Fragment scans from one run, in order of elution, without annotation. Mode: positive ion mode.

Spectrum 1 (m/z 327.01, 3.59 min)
98.9850, 100
116.9953, 2
174.9927, 70
251.0009, 29
327.0091, 5

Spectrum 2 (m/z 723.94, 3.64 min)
52.0489, 2
84.0639, 2
89.0607, 9
152.8337, 3
170.8745, 3
193.1549, 3
250.9884, 3
446.9502, 3
457.8024, 4
464.9577, 52
465.9536, 5
473.8943, 5
473.9588, 100
535.7101, 3
696.9272, 21
712.7498, 4

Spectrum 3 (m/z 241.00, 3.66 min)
89.0606, 6
177.1662, 4
195.1233, 11
209.0604, 18
213.9931, 100
223.9774, 56
232.0036, 78

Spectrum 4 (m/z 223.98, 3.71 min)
52.9587, 6
55.0713, 6
89.0605, 7
149.0242, 100
150.0273, 11
160.0466, 10
177.0551, 62
194.1381, 6
223.9792, 8

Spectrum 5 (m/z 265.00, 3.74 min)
196.9669, 2
214.9779, 1
223.9776, 41
237.9937, 2
241.9882, 100
251.9837, 1
256.0039, 33

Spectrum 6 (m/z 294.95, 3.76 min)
59.0501, 4
64.9372, 4
101.0607, 6
103.0753, 4
145.9912, 5
157.0501, 28
184.0197, 27
203.0917, 9
240.0811, 8
241.9884, 6
250.9886, 65
269.0344, 42
294.9526, 100

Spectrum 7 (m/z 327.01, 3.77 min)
59.0504, 1
98.9850, 100
174.9927, 54
251.0011, 21
251.0259, 1
327.0094, 3

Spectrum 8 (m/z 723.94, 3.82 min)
52.8979, 3
59.9272, 2
60.0443, 3
70.0425, 2
88.9081, 2
142.8937, 3
202.0257, 4
245.2700, 3
255.1343, 3
311.2545, 3
464.9586, 69
465.9524, 13
473.9585, 100
624.6844, 4
696.9235, 23

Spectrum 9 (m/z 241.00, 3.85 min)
59.0504, 4
103.0762, 4
137.9068, 3
171.1137, 3
195.1236, 13
209.0593, 12
212.8840, 3
213.9930, 100
223.9773, 52
232.0041, 59

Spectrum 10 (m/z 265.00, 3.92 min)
196.9665, 2
214.9773, 1
223.9775, 42
237.9922, 2
241.9881, 100
251.9830, 1
256.0038, 33

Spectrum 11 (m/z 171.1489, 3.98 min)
55.0553, 2
72.0454, 21
83.0866, 6
89.0717, 44
101.0606, 1
109.1021, 1
109.1331, 1
111.0448, 1
112.0765, 1
126.0919, 1
142.0871, 1
154.0862, 1
171.1496, 100

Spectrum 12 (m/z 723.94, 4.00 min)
81.0627, 2
89.0607, 2
185.9383, 2
241.9861, 2
297.8992, 2
464.9594, 61
465.9542, 10
473.9588, 100
474.9581, 4
687.9226, 4
696.9303, 26

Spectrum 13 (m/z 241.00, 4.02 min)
57.9605, 3
89.0606, 5
103.0760, 3
117.0230, 3
123.0880, 3
139.9152, 5
172.9641, 3
177.1126, 3
195.1236, 15
196.1259, 3
209.0599, 6
213.9932, 100
223.1699, 3
223.9776, 55
232.0034, 65

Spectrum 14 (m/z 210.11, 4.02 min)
55.0554, 3
57.0346, 46
59.0503, 6
75.0450, 60
100.0449, 6
101.0413, 72
118.0677, 6
119.0517, 25
145.0672, 6
149.0603, 10
157.0672, 48
175.0779, 49
192.0923, 6
193.0883, 100
210.1122, 8

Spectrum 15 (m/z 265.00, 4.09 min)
196.9667, 3
214.9782, 1
223.9775, 49
237.9940, 2
241.9880, 100
251.9838, 2
256.0037, 33

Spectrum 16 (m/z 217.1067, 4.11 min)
55.0553, 2
87.0332, 2
89.0605, 7
95.0865, 2
101.0602, 4
102.1222, 7
111.0447, 22
113.1221, 2
123.0593, 2
129.0553, 11
130.0328, 4
155.0707, 36
173.0813, 48
173.1967, 2
175.0451, 6
177.0457, 2
199.0966, 8
201.1123, 3
217.1067, 100

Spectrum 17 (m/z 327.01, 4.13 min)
98.9849, 100
174.9927, 59
175.9962, 1
251.0011, 24
327.0081, 3

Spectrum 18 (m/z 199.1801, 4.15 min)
69.0709, 10
72.0453, 1
74.0974, 100
83.0863, 3
100.0764, 32
111.1174, 12
134.8251, 1
175.9859, 8
181.1233, 2
182.1544, 8
182.1699, 1
189.9763, 1
199.1811, 92

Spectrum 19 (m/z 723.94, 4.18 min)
89.0606, 4
133.0865, 3
292.9303, 3
418.9559, 3
446.9452, 4
464.9588, 74
473.8932, 5
473.9585, 100
474.9542, 4
687.9237, 5
696.9287, 25

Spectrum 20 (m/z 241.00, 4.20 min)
59.0504, 4
83.0862, 3
103.0761, 4
105.0343, 4
110.9567, 3
139.9151, 7
195.1234, 16
209.0606, 7
210.8181, 4
213.9932, 100
223.9773, 49
232.0040, 81

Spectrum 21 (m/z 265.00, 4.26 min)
196.9668, 2
214.9774, 1
223.9776, 46
237.9929, 2
241.9883, 100
251.9833, 1
256.0039, 35

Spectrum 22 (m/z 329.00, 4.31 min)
98.9850, 100
174.9928, 33
175.9956, 1
176.9897, 16
251.0010, 7
252.9980, 14

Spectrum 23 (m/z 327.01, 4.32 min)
98.9850, 100
116.9956, 1
174.9928, 53
251.0006, 21
327.0098, 4

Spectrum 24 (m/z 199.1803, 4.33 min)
69.0708, 11
74.0974, 100
75.1007, 2
83.0864, 5
100.0765, 34
102.8787, 1
111.1174, 14
116.9723, 1
141.0412, 1
175.9855, 6
182.1546, 2
199.1812, 96

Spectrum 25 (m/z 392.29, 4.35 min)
57.0710, 11
71.0865, 23
72.0897, 2
113.1330, 2
141.1137, 8
142.1181, 5
149.0238, 100
150.0271, 17
167.0344, 29
168.0377, 5
279.1597, 4

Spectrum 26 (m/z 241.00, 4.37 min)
64.0475, 1
89.0606, 1
195.1232, 4
209.0603, 5
213.9930, 23
223.9773, 11
232.0041, 15
241.0040, 100

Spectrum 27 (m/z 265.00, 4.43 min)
100.0766, 1
196.9659, 2
214.9780, 1
223.9774, 45
237.9937, 2
241.9881, 100
242.9896, 1
256.0038, 35

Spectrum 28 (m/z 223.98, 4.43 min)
73.0294, 5
89.0604, 8
149.0237, 100
150.0268, 9
177.0548, 56

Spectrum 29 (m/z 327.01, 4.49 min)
98.9850, 100
116.9951, 1
174.9927, 56
251.0011, 25
327.0096, 3

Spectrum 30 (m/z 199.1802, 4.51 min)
57.0710, 1
69.0710, 9
72.0456, 2
74.0974, 100
75.1008, 1
83.0865, 2
100.0764, 32
111.1174, 13
175.9864, 8
181.0869, 1
182.1547, 6
199.1813, 90

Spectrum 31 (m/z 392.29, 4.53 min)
57.0710, 9
71.0865, 22
72.0897, 2
113.1332, 3
141.1137, 7
142.1181, 4
149.0238, 100
150.0272, 19
167.0344, 29
168.0380, 6
279.1597, 4
280.1636, 2

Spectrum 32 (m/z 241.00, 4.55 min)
50.0296, 5
59.0503, 7
89.0603, 10
103.0402, 5
158.8922, 6
164.0579, 5
195.1235, 11
204.9475, 6
209.0600, 21
213.9933, 100
223.9771, 55
232.0042, 67

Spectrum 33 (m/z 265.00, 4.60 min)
100.0763, 1
196.9666, 2
214.9777, 2
223.9775, 41
237.9940, 2
241.9881, 100
251.9833, 1
256.0038, 31

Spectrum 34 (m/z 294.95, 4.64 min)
50.0243, 2
54.9828, 2
59.0504, 4
60.9446, 2
88.0767, 5
138.8527, 3
154.0452, 5
157.0495, 10
184.0200, 17
203.0920, 5
240.0821, 5
250.9876, 24
269.0353, 13
294.9523, 100

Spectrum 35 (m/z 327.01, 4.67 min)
98.9849, 100
116.9953, 1
174.9926, 57
175.9963, 1
251.0007, 24
327.0089, 3

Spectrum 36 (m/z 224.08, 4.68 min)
59.0502, 1
62.8967, 1
63.9604, 1
73.0293, 1
105.0341, 2
134.1504, 1
149.0239, 18
160.0450, 2
164.0572, 52
177.0556, 9
178.0579, 2
192.0519, 35
193.0543, 1
206.0681, 12
224.0784, 100

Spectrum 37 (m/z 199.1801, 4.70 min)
62.9200, 1
69.0709, 11
72.0453, 2
74.0974, 100
83.0862, 2
100.0765, 31
111.1172, 10
117.1029, 1
126.9991, 1
163.1484, 1
175.9857, 5
182.1541, 5
199.1811, 88

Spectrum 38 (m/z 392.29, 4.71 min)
57.0710, 10
71.0865, 24
72.0899, 2
113.1331, 3
141.1136, 4
142.1172, 3
149.0238, 100
150.0271, 17
167.0344, 29
168.0378, 5
279.1604, 3

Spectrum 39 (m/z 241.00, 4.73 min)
87.0995, 1
89.0605, 1
171.1125, 1
195.1235, 2
209.0600, 3
213.9924, 22
223.1175, 2
223.9778, 12
232.0036, 13
241.0039, 100

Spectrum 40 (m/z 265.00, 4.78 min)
196.9665, 2
223.9773, 35
237.9930, 2
241.9879, 83
256.0037, 25
265.0040, 100

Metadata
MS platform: Q Exactive
Study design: A spectral library of chemical standards of compounds identified in root exudates of Avena barbata.
Preparation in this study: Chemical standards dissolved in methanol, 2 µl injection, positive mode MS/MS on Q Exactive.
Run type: standard
Material: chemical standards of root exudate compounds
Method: positive mode MS/MS, Q Exactive, 2 µl injection
Extract: methanol
Data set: Library of exudate compounds
Tags: Exudates, compounds, LCMS
